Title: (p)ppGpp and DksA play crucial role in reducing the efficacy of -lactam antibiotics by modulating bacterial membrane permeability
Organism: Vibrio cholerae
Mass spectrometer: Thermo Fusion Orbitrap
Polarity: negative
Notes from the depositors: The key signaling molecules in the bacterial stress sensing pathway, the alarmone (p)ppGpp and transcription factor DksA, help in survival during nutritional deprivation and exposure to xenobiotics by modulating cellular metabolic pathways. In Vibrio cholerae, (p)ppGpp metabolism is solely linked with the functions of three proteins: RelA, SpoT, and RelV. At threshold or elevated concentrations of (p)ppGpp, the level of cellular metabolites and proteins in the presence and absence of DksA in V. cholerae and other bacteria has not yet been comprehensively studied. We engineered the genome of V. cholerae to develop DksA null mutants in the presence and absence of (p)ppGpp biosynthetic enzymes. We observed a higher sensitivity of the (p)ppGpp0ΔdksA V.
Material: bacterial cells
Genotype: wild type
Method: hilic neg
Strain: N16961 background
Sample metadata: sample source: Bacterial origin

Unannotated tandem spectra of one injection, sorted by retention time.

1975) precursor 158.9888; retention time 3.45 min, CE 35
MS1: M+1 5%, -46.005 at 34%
59.0135 / 100,
60.0167 / 3,
61.0177 / 4,
116.9279 / 5,
143.1021 / 2,
149.9744 / 2,
150.0119 / 3,
151.1511 / 2

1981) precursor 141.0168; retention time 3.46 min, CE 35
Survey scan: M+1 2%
52.5757 / 1,
52.7102 / 1,
59.0135 / 100,
101.0181 / 1,
117.3274 / 1

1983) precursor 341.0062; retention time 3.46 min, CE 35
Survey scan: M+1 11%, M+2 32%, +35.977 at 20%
57.0697 / 2,
79.9887 / 2,
92.0248 / 4,
108.9013 / 3,
135.0308 / 100,
227.1531 / 2,
267.0731 / 75,
268.0769 / 3,
294.7077 / 2

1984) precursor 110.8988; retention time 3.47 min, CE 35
54.0287 / 83,
58.0205 / 100,
67.0592 / 76,
76.0981 / 83

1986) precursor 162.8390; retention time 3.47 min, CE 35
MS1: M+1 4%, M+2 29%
60.2736 / 26,
61.9879 / 54,
61.9895 / 26,
65.6713 / 26,
82.1574 / 30,
101.7982 / 23,
159.7675 / 30,
162.8386 / 100

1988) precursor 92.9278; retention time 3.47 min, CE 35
50.7636 / 84,
51.0381 / 80,
54.5462 / 77,
55.1007 / 90,
55.5349 / 83,
65.0140 / 100,
74.8660 / 88,
86.0330 / 82

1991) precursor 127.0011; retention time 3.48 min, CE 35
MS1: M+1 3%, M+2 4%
56.3371 / 9,
59.0135 / 100,
65.5923 / 10,
71.4760 / 11,
94.9344 / 10,
97.4236 / 11,
111.6010 / 11

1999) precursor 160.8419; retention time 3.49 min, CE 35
59.0134 / 48,
87.1110 / 23,
116.9279 / 25,
160.8415 / 100

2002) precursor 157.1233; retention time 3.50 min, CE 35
59.0135 / 100

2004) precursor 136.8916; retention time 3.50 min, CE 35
61.9879 / 30,
62.9643 / 16,
93.0340 / 36,
99.8622 / 16,
99.9252 / 48,
119.1092 / 16,
132.0724 / 17,
136.8913 / 100

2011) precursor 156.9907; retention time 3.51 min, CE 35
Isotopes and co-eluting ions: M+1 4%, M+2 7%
59.0135 / 100

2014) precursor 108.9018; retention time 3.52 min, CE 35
51.6709 / 70,
60.9085 / 72,
63.3011 / 93,
64.7821 / 69,
65.5801 / 100,
71.5070 / 80,
89.2938 / 77,
90.4788 / 75,
104.8405 / 85

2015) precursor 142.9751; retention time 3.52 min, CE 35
59.0135 / 100,
99.9545 / 1,
121.0375 / 1

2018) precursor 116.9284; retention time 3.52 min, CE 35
59.0133 / 26,
70.8836 / 8,
76.9108 / 7,
99.9254 / 100,
116.9281 / 85

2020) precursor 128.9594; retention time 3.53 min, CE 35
51.8791 / 100,
60.0547 / 88,
60.6012 / 97,
61.2145 / 98,
63.1440 / 95,
69.2353 / 95,
80.2365 / 95,
96.4948 / 100

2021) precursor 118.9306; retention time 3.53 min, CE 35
59.0135 / 100

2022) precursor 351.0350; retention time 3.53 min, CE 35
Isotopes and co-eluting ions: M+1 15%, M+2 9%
99.9764 / 3,
108.9014 / 8,
116.0581 / 3,
135.0308 / 100,
144.9288 / 3,
189.1770 / 3,
264.0068 / 3,
267.0731 / 80,
268.0785 / 4

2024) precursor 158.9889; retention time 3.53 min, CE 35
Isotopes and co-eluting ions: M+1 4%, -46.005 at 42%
58.9026 / 2,
59.0135 / 100,
60.0168 / 2,
61.0176 / 5,
110.9816 / 2,
116.9279 / 5,
157.1973 / 2

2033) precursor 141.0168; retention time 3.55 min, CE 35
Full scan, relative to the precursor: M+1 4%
52.1057 / 1,
53.1936 / 1,
57.6409 / 1,
59.0135 / 100,
115.6049 / 1,
116.1649 / 1

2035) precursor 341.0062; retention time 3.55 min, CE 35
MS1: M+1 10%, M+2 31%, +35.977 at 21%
59.0132 / 2,
61.0767 / 2,
92.9505 / 2,
108.9012 / 5,
135.0308 / 100,
205.2523 / 2,
267.0731 / 85,
277.9526 / 2

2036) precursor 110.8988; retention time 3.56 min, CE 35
50.9521 / 88,
51.2781 / 100,
57.9890 / 80,
59.1275 / 85,
83.8084 / 79

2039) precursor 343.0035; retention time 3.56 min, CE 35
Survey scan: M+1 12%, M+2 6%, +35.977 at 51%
57.9636 / 5,
61.9879 / 5,
78.1001 / 4,
108.9013 / 6,
110.8987 / 9,
135.0308 / 100,
154.9871 / 5,
155.1066 / 4,
174.0172 / 5,
177.0502 / 4,
200.8571 / 4,
213.2609 / 5,
267.0730 / 71,
283.2633 / 27,
291.3604 / 5,
292.0290 / 6

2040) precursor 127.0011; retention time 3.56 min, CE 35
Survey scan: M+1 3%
50.6628 / 10,
52.3784 / 8,
52.5286 / 10,
52.8623 / 9,
55.7956 / 8,
59.0135 / 100,
63.3189 / 8,
63.6608 / 8,
65.2778 / 8,
68.3124 / 10,
77.1232 / 9,
83.7696 / 8,
84.4409 / 8,
84.4625 / 8,
112.9541 / 9

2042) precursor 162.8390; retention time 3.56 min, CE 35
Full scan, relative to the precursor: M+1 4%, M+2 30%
56.0797 / 26,
56.8970 / 25,
61.9878 / 88,
83.9763 / 28,
153.1457 / 33,
162.8387 / 100

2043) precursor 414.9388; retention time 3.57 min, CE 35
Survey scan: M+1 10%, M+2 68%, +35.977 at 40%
76.9342 / 6,
89.0230 / 6,
92.9277 / 7,
94.9245 / 8,
108.9013 / 17,
126.9419 / 6,
135.0308 / 53,
135.8839 / 6,
150.0208 / 6,
183.1911 / 6,
209.9626 / 6,
266.0956 / 6,
267.0732 / 100,
309.6858 / 6,
341.0073 / 11

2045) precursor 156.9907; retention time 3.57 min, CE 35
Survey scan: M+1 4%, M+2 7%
59.0135 / 100

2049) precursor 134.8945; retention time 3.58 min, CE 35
59.0133 / 9,
92.0250 / 14,
99.9256 / 50,
107.0358 / 11,
134.8941 / 100

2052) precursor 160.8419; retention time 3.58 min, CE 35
59.0134 / 34,
76.9566 / 22,
103.0558 / 27,
160.8415 / 100

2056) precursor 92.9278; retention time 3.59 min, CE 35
55.6078 / 49,
59.0134 / 65,
63.9591 / 54,
65.0140 / 100,
66.2623 / 47,
68.4836 / 51,
69.3101 / 48,
73.5676 / 47,
73.6723 / 46

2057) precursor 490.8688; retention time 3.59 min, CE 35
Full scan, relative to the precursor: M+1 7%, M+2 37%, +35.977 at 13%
58.0431 / 5,
63.8836 / 5,
101.0978 / 5,
105.0923 / 6,
108.9016 / 11,
110.8985 / 12,
135.0307 / 44,
226.9028 / 6,
267.0729 / 100,
341.0067 / 13,
343.0035 / 8,
474.4370 / 7
